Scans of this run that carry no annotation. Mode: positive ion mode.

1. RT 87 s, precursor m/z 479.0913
High (> 50 %):
139.0375
Mid (15–50 %):
363.0391 / 345.0281
Low (≤ 15 %):
381.0450 / 375.0369 / 364.0415 / 349.0221 / 337.0219 / 326.0534 / 319.0440 / 319.0135 / 289.0716 / 261.0284 / 252.9987 / 251.0378 / 243.0141 / 239.0231 / 225.0046 / 221.0112 / 206.9939 / 194.9932 / 181.0504 / 180.9767 / 176.9849 / 165.0538 / 163.0402 / 140.0404

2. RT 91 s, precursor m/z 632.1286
High (> 50 %):
329.0622 / 307.0812 / 139.0376
Low (≤ 15 %):
531.0778 / 513.0673 / 393.0518 / 381.0465 / 375.0370 / 364.0406 / 363.0377 / 345.0273 / 344.0639 / 335.0599 / 330.0650 / 326.0533 / 309.0829 / 308.0838 / 289.0687 / 263.0393 / 251.0355 / 243.0183 / 242.0341 / 223.0576 / 181.0482 / 169.0486 / 163.0380 / 151.0379 / 140.0409

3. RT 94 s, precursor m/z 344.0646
High (> 50 %):
139.0379
Low (≤ 15 %):
319.0149 / 261.0294 / 257.0305 / 255.0246 / 243.0157 / 237.0070 / 231.0123 / 225.0055 / 221.0108 / 218.9954 / 213.0064 / 206.9976 / 198.9917 / 194.9974 / 181.9905 / 180.9834 / 179.0002 / 176.9866 / 164.9809 / 162.9675 / 160.9856 / 140.0418 / 111.0437

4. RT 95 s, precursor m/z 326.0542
High (> 50 %):
139.0375
Low (≤ 15 %):
243.0153 / 231.0186 / 225.0031 / 213.0040 / 206.9961 / 197.0090 / 194.9943 / 188.9830 / 181.9830 / 180.9841 / 179.0003 / 177.0255 / 176.9846 / 160.9892 / 140.0427

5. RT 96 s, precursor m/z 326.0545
High (> 50 %):
139.0379
Low (≤ 15 %):
243.0174 / 239.0242 / 237.0068 / 231.0170 / 225.0043 / 221.0111 / 213.0027 / 206.9961 / 197.0096 / 194.9935 / 188.9874 / 179.0055 / 177.0235 / 176.9843 / 164.9819 / 163.0389 / 162.9694 / 151.0076 / 140.0423 / 134.9716 / 111.0460

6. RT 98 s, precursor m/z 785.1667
High (> 50 %):
335.0597 / 326.0549 / 307.0806 / 139.0379
Mid (15–50 %):
651.1014 / 531.0820 / 513.0705 / 363.0375 / 345.0262 / 344.0631 / 289.0692
Low (≤ 15 %):
532.0817 / 514.0682 / 483.0542 / 479.0901 / 393.0471 / 381.0487 / 375.0377 / 364.0439 / 336.0599 / 327.0599 / 317.0474 / 308.0857 / 263.0396 / 251.0381 / 181.0487 / 169.0479 / 140.0427

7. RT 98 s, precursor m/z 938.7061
High (> 50 %):
329.0622 / 307.0802
Mid (15–50 %):
330.0660 / 139.0377
Low (≤ 15 %):
651.1035 / 531.0804 / 514.0779 / 513.0704 / 479.0907 / 393.0459 / 363.0405 / 347.0695 / 344.0624 / 335.0590 / 331.0667 / 326.0545 / 308.0830 / 289.0706 / 181.0503 / 151.0365

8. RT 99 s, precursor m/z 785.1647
High (> 50 %):
139.0384
Mid (15–50 %):
531.0812 / 513.0715 / 363.0389 / 335.0604 / 326.0545 / 307.0800
Low (≤ 15 %):
651.0978 / 515.0731 / 514.0784 / 483.0611 / 479.0937 / 478.1022 / 477.0950 / 393.0480 / 381.0501 / 375.0385 / 364.0389 / 346.0279 / 345.0248 / 344.0634 / 308.0807 / 290.0729 / 289.0683 / 263.0341 / 181.0478 / 169.0492 / 140.0401

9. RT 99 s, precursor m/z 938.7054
High (> 50 %):
329.0621 / 307.0800
Mid (15–50 %):
330.0655 / 139.0375
Low (≤ 15 %):
651.1006 / 635.1334 / 531.0789 / 513.0717 / 501.0732 / 483.0548 / 479.0844 / 363.0349 / 344.0645 / 335.0591 / 331.0637 / 326.0540 / 308.0830 / 289.0704 / 181.0446 / 169.0459

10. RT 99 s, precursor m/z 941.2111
High (> 50 %):
329.0625
Mid (15–50 %):
330.0675 / 307.0810
Low (≤ 15 %):
651.1084 / 635.1379 / 531.0819 / 513.0710 / 480.0989 / 479.0940 / 375.0343 / 347.0650 / 335.0605 / 326.0521 / 308.0826 / 289.0714 / 139.0392

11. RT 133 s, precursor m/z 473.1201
High (> 50 %):
297.0478 / 279.0395 / 84.9595
Mid (15–50 %):
315.0599 / 195.0863
Low (≤ 15 %):
316.0693 / 311.0674 / 301.0729 / 298.0500 / 293.0555 / 280.0417 / 269.0569 / 102.9702

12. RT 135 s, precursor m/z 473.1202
High (> 50 %):
297.0493 / 279.0392
Mid (15–50 %):
315.0609 / 84.9599
Low (≤ 15 %):
320.1046 / 316.0654 / 311.0629 / 298.0525 / 280.0394 / 232.0690 / 195.0853 / 147.0443 / 120.9820 / 102.9706

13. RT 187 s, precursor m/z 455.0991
High (> 50 %):
139.0374
Mid (15–50 %):
347.0435 / 329.0323
Low (≤ 15 %):
366.0593 / 365.0528 / 348.0478 / 343.0471 / 330.0350 / 317.0304 / 310.0581 / 291.0818 / 273.0763 / 243.0402 / 241.0031 / 239.0220 / 234.0341 / 227.0216 / 215.0172 / 209.0112 / 197.0115 / 191.0017 / 178.9990 / 165.0165 / 160.9899 / 151.0372 / 147.0428 / 140.0414 / 123.0430

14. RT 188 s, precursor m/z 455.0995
High (> 50 %):
139.0376
Mid (15–50 %):
347.0425 / 329.0331
Low (≤ 15 %):
365.0552 / 348.0460 / 343.0509 / 330.0362 / 310.0605 / 303.0534 / 273.0763 / 234.0363 / 233.0432 / 227.0226 / 221.0439 / 221.0112 / 209.0106 / 206.9967 / 197.0104 / 191.0008 / 179.0327 / 179.0012 / 165.0514 / 165.0178 / 163.0367 / 160.9901 / 153.0181 / 140.0426 / 123.0433

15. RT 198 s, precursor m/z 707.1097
High (> 50 %):
289.0690 / 139.0380
Mid (15–50 %):
515.0478 / 497.0409 / 363.0388 / 345.0286
Low (≤ 15 %):
686.0854 / 685.0701 / 667.0576 / 533.0586 / 516.0531 / 479.0247 / 389.0182 / 381.0476 / 377.0176 / 371.0083 / 359.0033 / 347.0050 / 329.0027 / 327.0150 / 309.0030 / 290.0740 / 208.9710 / 205.0473 / 179.0684 / 163.0354 / 153.0179 / 140.0407

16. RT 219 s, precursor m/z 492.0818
High (> 50 %):
139.0380
Mid (15–50 %):
289.0687 / 167.0333
Low (≤ 15 %):
403.0354 / 381.0452 / 363.0366 / 361.0205 / 346.0283 / 345.0280 / 327.0151 / 311.0566 / 290.0740 / 259.0093 / 240.9994 / 237.0094 / 222.9919 / 218.9983 / 213.0080 / 205.0489 / 204.9807 / 176.9817 / 168.0326 / 165.0517 / 164.0441 / 163.0382 / 151.0369 / 140.0405 / 123.0422

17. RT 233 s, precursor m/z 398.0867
High (> 50 %):
287.0550
Mid (15–50 %):
288.0558 / 201.0072
Low (≤ 15 %):
361.0233 / 343.0139 / 237.0260 / 227.0238 / 219.0159 / 158.9947 / 153.0162

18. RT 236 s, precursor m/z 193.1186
High (> 50 %):
138.0647
Mid (15–50 %):
110.0707
Low (≤ 15 %):
135.0391 / 123.0424 / 107.0506 / 105.0694 / 83.0610

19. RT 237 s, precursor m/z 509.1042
High (> 50 %):
177.1618
Mid (15–50 %):
195.1748
Low (≤ 15 %):
509.1054 / 287.0557 / 213.1825 / 179.1696 / 178.1680 / 139.0367 / 133.0499 / 121.1003 / 115.0368 / 107.0875 / 97.0285 / 85.0264

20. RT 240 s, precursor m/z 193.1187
High (> 50 %):
138.0653
Mid (15–50 %):
123.0401 / 110.0710
Low (≤ 15 %):
135.0400 / 107.0501

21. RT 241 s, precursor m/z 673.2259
High (> 50 %):
179.0692 / 175.1068 / 139.0372
Mid (15–50 %):
329.1012 / 191.0681 / 163.0386
Low (≤ 15 %):
500.1261 / 499.1242 / 347.1079 / 192.0722 / 180.0710 / 176.1026 / 158.0813 / 153.0141 / 140.0387 / 129.1011

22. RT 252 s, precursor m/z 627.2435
High (> 50 %):
627.2394 / 624.0330
Mid (15–50 %):
319.0832 / 205.0448 / 147.0452
Low (≤ 15 %):
625.2233 / 625.0366 / 623.0182 / 542.0141 / 479.9991 / 477.9707 / 430.1610 / 429.1564 / 415.1342 / 386.1234 / 319.0487 / 301.0703 / 289.0627 / 195.0840 / 177.0526 / 167.0332 / 153.0152 / 151.0372 / 139.0352

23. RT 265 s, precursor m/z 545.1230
High (> 50 %):
147.0425
Mid (15–50 %):
491.1061 / 365.0760 / 347.0633 / 201.0063
Low (≤ 15 %):
492.1151 / 407.0792 / 383.0879 / 377.0173 / 366.0794 / 359.0086 / 329.0558 / 319.0738 / 305.0513 / 303.0473 / 291.0342 / 287.0419 / 277.1486 / 275.0432 / 273.0318 / 261.0252 / 237.0284 / 227.0202 / 219.0155 / 185.0141 / 148.0458 / 139.0397 / 119.0475

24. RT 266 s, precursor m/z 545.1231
High (> 50 %):
147.0432
Mid (15–50 %):
201.0063
Low (≤ 15 %):
492.1088 / 491.1108 / 365.2661 / 365.0710 / 347.0622 / 329.0592 / 287.0422 / 265.1110 / 219.0179 / 148.0450 / 139.0366 / 119.0483

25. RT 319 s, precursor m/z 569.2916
High (> 50 %):
569.2950
Low (≤ 15 %):
567.2780 / 407.2415

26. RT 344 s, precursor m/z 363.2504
High (> 50 %):
195.0863 / 193.1190
Low (≤ 15 %):
245.1046 / 227.0975 / 194.1211 / 138.0639 / 131.0031

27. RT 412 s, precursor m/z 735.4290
High (> 50 %):
735.4288
Low (≤ 15 %):
733.4094 / 553.2731 / 535.2861 / 441.2034 / 184.0720

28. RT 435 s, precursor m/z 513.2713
High (> 50 %):
339.2891
Mid (15–50 %):
367.1804 / 340.2935
Low (≤ 15 %):
511.3410 / 385.1899 / 349.1693 / 347.1494 / 341.2949 / 317.1799 / 212.1042 / 173.0191 / 155.0101 / 149.1297 / 121.0999 / 111.1136 / 81.0698

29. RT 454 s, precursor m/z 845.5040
High (> 50 %):
845.5038
Low (≤ 15 %):
843.4833 / 552.2819 / 551.2945 / 535.2867 / 335.2587 / 313.2738 / 291.1907 / 275.1991 / 267.1573 / 184.0722

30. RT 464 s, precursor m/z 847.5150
High (> 50 %):
847.5183
Mid (15–50 %):
845.5058
Low (≤ 15 %):
844.4882 / 843.4867 / 603.4544 / 587.4717 / 569.2923 / 520.2944 / 519.2904 / 432.7430 / 432.2346 / 365.2313 / 351.2178 / 313.2735 / 273.1859 / 184.0708

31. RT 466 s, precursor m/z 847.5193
High (> 50 %):
847.5181
Mid (15–50 %):
845.5039
Low (≤ 15 %):
844.4929 / 843.4813 / 603.4621 / 585.4525 / 569.2921 / 520.2966 / 519.2944 / 432.7445 / 432.2491 / 367.1790 / 365.2293 / 351.2106 / 349.2397 / 349.2000 / 347.2228 / 336.2672 / 335.2602 / 317.1772 / 314.2760 / 313.2728 / 275.1972 / 273.1832 / 271.1492 / 253.1386 / 184.0717

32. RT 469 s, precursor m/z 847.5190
High (> 50 %):
847.5167 / 845.5021
Mid (15–50 %):
313.2762
Low (≤ 15 %):
844.4896 / 843.4808 / 691.4052 / 606.4896 / 605.4728 / 603.4589 / 587.4638 / 586.4610 / 569.2878 / 567.2785 / 519.2936 / 367.2420 / 365.2317 / 349.2346 / 293.2104 / 291.1986 / 275.2033 / 273.1843 / 269.1726 / 257.1879 / 229.1456 / 184.0716 / 127.0357

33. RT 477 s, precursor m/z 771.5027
High (> 50 %):
610.4554 / 609.4529
Mid (15–50 %):
771.5026
Low (≤ 15 %):
611.4600 / 608.4430 / 592.4458 / 591.4398 / 535.4148 / 527.3750 / 518.4059 / 517.4028 / 511.3907 / 501.3612 / 499.3883 / 369.2731 / 365.2856 / 353.2762 / 337.2474 / 333.2442 / 259.2028 / 241.1766 / 225.1664 / 213.1622 / 199.1440 / 189.1649 / 185.1308 / 171.1164 / 119.0796

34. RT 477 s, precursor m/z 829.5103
High (> 50 %):
829.5073
Mid (15–50 %):
184.0723
Low (≤ 15 %):
827.4933 / 720.4308 / 645.4581 / 536.2861 / 535.2865 / 313.2734

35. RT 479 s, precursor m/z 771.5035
High (> 50 %):
610.4553 / 609.4519
Mid (15–50 %):
771.5060
Low (≤ 15 %):
735.4011 / 612.4690 / 611.4571 / 592.4453 / 591.4424 / 541.3851 / 539.3711 / 535.4135 / 527.3677 / 517.4040 / 501.3558 / 421.3270 / 365.2858 / 333.2417 / 313.2481 / 185.1338 / 184.0737 / 173.1288 / 157.0997 / 145.0977 / 133.1010 / 127.0396 / 91.0410 / 85.0280

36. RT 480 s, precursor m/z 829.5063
High (> 50 %):
829.5061
Mid (15–50 %):
184.0725
Low (≤ 15 %):
649.3436 / 569.4606 / 536.2859 / 535.2866 / 335.2549 / 313.2754

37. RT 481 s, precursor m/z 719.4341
High (> 50 %):
719.4327
Mid (15–50 %):
441.2112
Low (≤ 15 %):
717.4176 / 519.2947 / 313.2719 / 184.0721 / 165.1249

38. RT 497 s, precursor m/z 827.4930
High (> 50 %):
827.4911
Mid (15–50 %):
585.4582 / 347.2193 / 313.2738 / 273.1837 / 184.0725
Low (≤ 15 %):
825.5351 / 825.4745 / 603.4703 / 586.4567 / 549.2734 / 519.2927 / 365.2293 / 314.2726 / 274.1829 / 255.1708 / 237.1617 / 217.1587 / 147.0793

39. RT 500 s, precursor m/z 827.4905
High (> 50 %):
827.4944
Mid (15–50 %):
184.0733
Low (≤ 15 %):
825.5406 / 825.4903 / 585.4523 / 549.2635 / 519.2917 / 348.2227 / 347.2231 / 335.2592 / 313.2724 / 291.1985 / 273.1850 / 159.1172 / 109.0650

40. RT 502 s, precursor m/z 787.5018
High (> 50 %):
184.0725
Mid (15–50 %):
273.1811
Low (≤ 15 %):
770.5351 / 769.5425 / 768.5218 / 625.4447 / 607.4358 / 605.4728 / 347.2186 / 335.2594 / 313.2699 / 275.2026 / 274.1846 / 185.0766 / 149.0919 / 145.1031

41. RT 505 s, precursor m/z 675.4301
High (> 50 %):
675.4320
Low (≤ 15 %):
603.3788 / 349.2076

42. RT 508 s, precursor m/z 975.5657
High (> 50 %):
975.5656
Low (≤ 15 %):
972.5735 / 814.5214 / 698.3287 / 697.3429 / 682.3483 / 681.3413 / 612.4755 / 487.7730 / 487.2644 / 335.2587 / 333.2343 / 184.0696

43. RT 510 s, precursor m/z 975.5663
High (> 50 %):
975.5660
Low (≤ 15 %):
813.5113 / 697.3443 / 682.3439 / 681.3446 / 611.4667 / 487.2614 / 347.0972 / 336.2722 / 306.2822

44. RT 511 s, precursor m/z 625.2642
High (> 50 %):
622.0289
Mid (15–50 %):
623.0307
Low (≤ 15 %):
625.2662 / 558.0155 / 540.0068 / 477.9891 / 475.9933 / 455.9845 / 393.9707

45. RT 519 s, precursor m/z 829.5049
High (> 50 %):
829.5062
Low (≤ 15 %):
827.4902 / 552.2802 / 551.2789 / 520.3013 / 519.2902 / 333.1946 / 313.2693 / 275.1942 / 184.0713

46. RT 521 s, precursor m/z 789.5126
High (> 50 %):
335.2566
Mid (15–50 %):
609.4559 / 569.4208 / 529.3878 / 336.2616 / 269.1728 / 261.2206 / 184.0709
Low (≤ 15 %):
610.4543 / 570.4303 / 530.3893 / 489.3593 / 413.2146 / 349.2338 / 337.2641 / 275.2024 / 259.2103 / 235.1677 / 229.1446 / 185.0790 / 161.1304 / 159.1191 / 149.1310 / 147.1142 / 135.1148 / 131.0834 / 121.0999 / 107.0849

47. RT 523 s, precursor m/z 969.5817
High (> 50 %):
969.5765
Low (≤ 15 %):
830.5158 / 829.5130 / 713.3407 / 184.0721

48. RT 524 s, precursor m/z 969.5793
High (> 50 %):
969.5759
Low (≤ 15 %):
967.5350 / 830.5150 / 829.5133

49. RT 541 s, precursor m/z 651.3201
High (> 50 %):
651.3176
Low (≤ 15 %):
593.2806 / 592.2966 / 591.3029

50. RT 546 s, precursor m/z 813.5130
High (> 50 %):
813.5129
Low (≤ 15 %):
811.5042 / 536.2908 / 535.2875 / 520.2952 / 519.2937 / 497.3155 / 335.2585 / 333.2417 / 317.2095 / 259.2046 / 184.0718

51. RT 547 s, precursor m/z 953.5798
High (> 50 %):
953.5802
Low (≤ 15 %):
951.5722 / 815.5244 / 814.5164 / 813.5141 / 698.3372 / 697.3441 / 660.3694 / 659.3608 / 335.2568 / 259.1956

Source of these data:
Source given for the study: food metagenome
Mass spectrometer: maXis
Setting: solid material, frozen
Method: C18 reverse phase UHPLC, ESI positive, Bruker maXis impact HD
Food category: food_source_plant
Extract: ethanol-water (19:1)
Material: Tea_leaf_green
Title: GFOP - Food - Beverage - Data set 1
